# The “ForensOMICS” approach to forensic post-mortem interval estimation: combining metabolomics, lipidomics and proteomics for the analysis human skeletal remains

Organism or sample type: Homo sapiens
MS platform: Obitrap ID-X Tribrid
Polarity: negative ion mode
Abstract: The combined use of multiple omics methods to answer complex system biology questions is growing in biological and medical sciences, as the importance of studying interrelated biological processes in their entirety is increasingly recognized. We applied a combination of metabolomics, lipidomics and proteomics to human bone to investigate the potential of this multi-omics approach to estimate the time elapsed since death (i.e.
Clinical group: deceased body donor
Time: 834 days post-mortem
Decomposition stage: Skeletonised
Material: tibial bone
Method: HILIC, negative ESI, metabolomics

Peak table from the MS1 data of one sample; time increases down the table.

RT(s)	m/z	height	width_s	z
360	893.563	9.3e4	6	1
360	844.613	7.3e4	6	1
360	847.573	4.4e4	4	1
360	656.822	4.4e4	18	-
360	844.412	3.9e4	32	-
360	1136.789	3.8e4	4	1
360	1172.766	4.6e4	6	1
361	721.500	4.7e4	6	1
361	1155.682	8.0e4	6	1
361	1165.711	5.2e4	7	1
362	636.479	5.4e4	15	-
362	611.465	3.9e4	7	-
362	605.489	4.1e4	6	-
363	615.518	1.3e5	6	1
363	745.580	1.2e5	8	-
363	650.865	6.0e4	52	-
364	831.546	6.4e4	6	1
364	903.569	4.5e4	7	-
365	830.597	1.8e5	8	1
365	615.492	8.3e4	5	-
365	1139.695	7.4e4	5	1
365	835.612	6.2e4	8	-
365	795.536	5.9e4	7	1
365	833.558	1.4e5	5	1
365	747.515	1.2e5	7	1
365	588.474	1.1e5	6	1
365	582.878	1.0e5	109	-
365	1129.667	1.0e5	5	1
365	712.480	7.5e4	6	1
365	1117.691	7.0e4	6	1
365	1068.663	6.3e4	5	1
365	804.581	5.4e4	6	-
365	746.583	5.3e4	8	-
365	719.564	4.5e4	6	1
365	885.594	4.1e4	10	-
365	899.532	3.7e4	5	-
366	602.497	4.3e4	5	-
366	731.329	4.5e4	26	-
366	616.495	3.6e4	6	-
367	922.605	4.9e4	7	-
367	503.408	3.7e4	9	-
367	1091.676	3.6e4	5	1
368	1121.698	1.2e5	8	-
368	1131.728	6.4e4	6	1
368	511.277	5.3e4	6	1
368	955.227	4.7e4	5	-
368	424.320	4.7e4	5	-
368	572.487	4.5e4	5	1
368	640.837	3.5e4	36	-
368	612.497	1.4e5	6	1
368	968.220	4.4e4	4	1
369	951.229	1.8e5	5	1
369	1105.712	1.2e5	8	1
369	651.456	1.1e5	6	1
369	773.375	7.1e4	44	-
369	849.545	7.1e4	6	1
369	942.202	3.9e4	4	1
369	1122.701	1.4e5	8	1
369	624.437	1.2e5	6	1
370	877.550	4.3e4	14	-
370	1107.718	3.7e4	5	-
371	817.602	6.3e4	8	1
372	772.373	1.2e5	30	-
372	730.327	7.7e4	45	-
372	575.429	4.4e4	7	1
372	504.863	3.7e4	24	-
372	540.461	7.7e4	5	1
372	779.559	3.8e4	2	1
373	596.487	5.6e4	7	1
373	572.850	4.0e4	36	-
373	368.245	8.8e4	72	-
373	830.556	6.1e4	6	-
373	491.248	3.8e4	4	1
375	632.450	1.2e5	6	1
376	917.585	1.2e5	9	1
376	841.521	6.6e4	6	1
376	812.106	4.8e4	7	-
376	799.177	4.4e4	7	-
376	849.628	1.9e5	9	1
376	899.610	1.3e5	9	1
376	662.474	8.7e4	6	1
376	839.522	6.2e4	7	-
376	941.577	4.1e4	8	-
376	603.499	3.8e4	5	-
377	971.668	7.2e4	8	1
377	570.471	6.5e4	5	-
377	602.497	5.3e4	7	-
377	638.455	4.2e4	3	-
377	706.499	3.7e4	6	-
377	872.584	3.6e4	6	-
377	696.567	4.3e4	7	-
378	820.515	1.4e5	7	-
378	762.526	7.6e4	5	-
378	840.537	6.2e4	6	-
378	805.531	5.6e4	6	-
378	800.581	3.7e4	12	-
378	742.500	8.4e4	6	-
378	905.527	8.0e4	8	1
378	888.503	6.3e4	5	-
378	1144.686	6.2e4	7	-
378	1189.800	4.0e4	7	-
379	818.594	1.3e5	7	1
379	706.596	1.1e5	7	1
379	733.579	1.0e5	7	1
379	871.579	5.3e4	9	-
379	805.674	4.5e4	6	-
379	913.625	4.3e4	8	-
379	825.602	3.8e4	9	-
380	1053.778	7.3e4	9	1
380	368.888	3.5e4	43	-
380	631.466	1.6e5	5	1
380	1143.683	7.9e4	6	-
380	891.570	3.9e4	6	-
380	436.875	3.7e4	27	-
380	1153.711	7.0e4	6	1
380	1145.684	4.8e4	6	1
381	665.483	1.8e5	6	1
381	784.467	1.2e5	6	1
381	782.597	7.0e4	7	-
381	621.438	5.1e4	6	1
381	698.537	4.0e4	6	1
382	821.534	2.1e5	5	1
382	493.460	1.6e5	9	1
382	706.451	6.4e4	6	1
382	792.560	6.0e4	6	1
382	775.531	3.8e4	6	1
382	607.455	1.8e5	6	1
382	640.463	1.2e5	6	1
382	974.598	6.7e4	5	1
383	586.458	5.8e4	5	1
383	945.599	5.2e4	6	1
383	687.502	4.7e4	7	-
383	572.486	4.2e4	6	-
383	602.485	4.1e4	5	-
384	596.487	1.2e5	5	1
384	864.593	1.0e5	6	1
384	596.442	9.7e4	10	1
384	821.589	7.6e4	6	-
384	837.546	4.9e4	7	1
384	623.462	4.3e4	7	-
385	605.440	1.0e5	6	1
385	488.321	3.7e4	11	-
386	1013.493	9.2e4	7	1
386	807.521	6.0e4	6	1
386	535.383	4.9e4	14	-
386	643.373	4.2e4	9	-
386	704.473	4.0e4	5	1
386	704.579	3.8e4	5	-
386	1155.484	3.7e4	6	1
386	688.389	1.1e5	9	-
386	511.173	8.3e4	7	1
386	686.427	8.3e4	10	-
386	1109.696	8.2e4	6	1
386	1087.498	7.6e4	7	1
386	946.510	5.9e4	6	1
386	439.352	3.8e4	12	-
387	1051.733	2.1e5	5	1
387	1119.726	1.1e5	5	1
387	1041.705	8.8e4	5	1
387	764.551	7.2e4	6	-
387	618.351	6.4e4	7	1
387	943.495	3.6e4	6	-
387	957.478	3.6e4	6	-
387	601.376	3.6e4	9	-
387	1196.809	3.5e4	3	-
387	799.526	2.0e5	6	1
387	877.519	1.7e5	6	1
387	805.520	1.5e5	7	1
387	1019.510	1.4e5	7	1
387	725.518	1.1e5	5	1
387	765.572	8.8e4	6	1
387	1081.480	7.0e4	6	1
387	832.537	6.6e4	6	1
387	469.126	4.0e4	8	-
387	531.440	3.5e4	2	-
388	945.506	1.2e5	7	-
388	873.508	1.0e5	7	1
388	889.493	7.0e4	6	1
388	753.375	5.0e4	5	1
388	741.817	4.8e4	5	-
388	861.542	4.8e4	7	1
388	900.524	4.0e4	6	-
388	639.444	3.6e4	9	-
388	908.626	1.1e5	8	-
388	608.478	8.1e4	10	-
388	941.494	7.0e4	8	1
388	579.415	5.9e4	6	-
388	597.432	5.6e4	10	-
389	1009.481	4.2e4	7	-
389	1149.467	3.8e4	7	-
390	861.633	6.3e4	6	-
390	909.631	5.8e4	7	-
390	1141.974	3.5e4	5	-
391	853.538	5.4e4	7	1
391	927.641	5.2e4	8	1
391	953.596	4.6e4	4	-
391	911.645	4.1e4	3	-
391	913.626	1.7e5	8	-
391	1067.794	1.6e5	6	1
391	955.592	6.2e4	6	1
